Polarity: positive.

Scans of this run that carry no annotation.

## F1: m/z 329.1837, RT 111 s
#m/z (Th)  rel_int
329.183  999
86.096  152
70.065  111
264.873  85
78.065  83
106.972  79
256.146  77
151.969  76
86.982  63
150.843  61
74.060  60
59.049  56
50.006  47

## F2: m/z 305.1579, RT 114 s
#m/z (Th)  rel_int
305.158  999
70.065  117
81.034  67
90.977  59
91.888  54
116.071  51
207.139  47
113.060  47
238.799  46
99.044  42
225.149  39
160.043  37
105.104  33
91.890  32

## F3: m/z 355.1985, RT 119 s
#m/z (Th)  rel_int
355.198  999
84.081  47
163.039  46
91.889  44
86.097  40
220.120  37
269.161  32
217.247  30
180.102  27
237.123  26
70.066  25
305.966  25
152.101  23
76.883  23
142.896  22
129.046  22
78.086  22
222.113  22
83.049  21
55.955  20

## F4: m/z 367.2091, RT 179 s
#m/z (Th)  rel_int
367.209  999
81.034  94
109.065  89
86.096  82
99.044  73
137.060  72
265.154  70
121.101  64
183.102  63
221.128  63
101.060  61
95.049  60
109.101  60
349.198  57
95.085  54
119.086  52
211.095  50
147.117  50
153.091  49
113.096  48
236.139  46
125.060  45
121.065  45
180.102  44
97.065  44
85.065  43
93.070  42
107.086  42
91.890  41
247.145  40
84.081  39
116.071  39
139.075  37
222.112  37
72.081  37
123.081  36

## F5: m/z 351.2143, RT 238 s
#m/z (Th)  rel_int
351.214  999
107.086  78
113.060  77
95.086  69
123.081  59
93.070  58
69.070  50
145.102  49
121.101  47
111.081  47
125.096  45
139.075  40
159.092  40
180.102  40
163.075  37
135.081  37
81.070  37
333.204  35
90.977  34
159.117  34
175.112  33
127.076  33
79.054  33
89.060  32
333.162  31
119.085  31
120.082  31
223.027  30
155.107  30
109.024  29
101.060  29
188.071  28
147.117  27
185.133  27
316.179  26
83.086  26

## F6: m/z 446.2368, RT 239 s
#m/z (Th)  rel_int
446.235  999
89.060  190
428.227  180
121.065  165
95.049  149
81.070  149
123.081  144
95.086  137
97.065  131
99.044  123
109.101  122
151.112  117
155.107  110
135.080  107
133.102  104
133.086  102
125.096  102
91.890  101
105.070  94
400.232  92
99.080  85
93.070  80
119.086  79
192.084  78
303.012  78
121.101  77
390.754  71
79.054  70
87.044  70
85.065  69
135.117  66
213.821  65
131.157  61
57.070  61
123.989  60
86.097  58
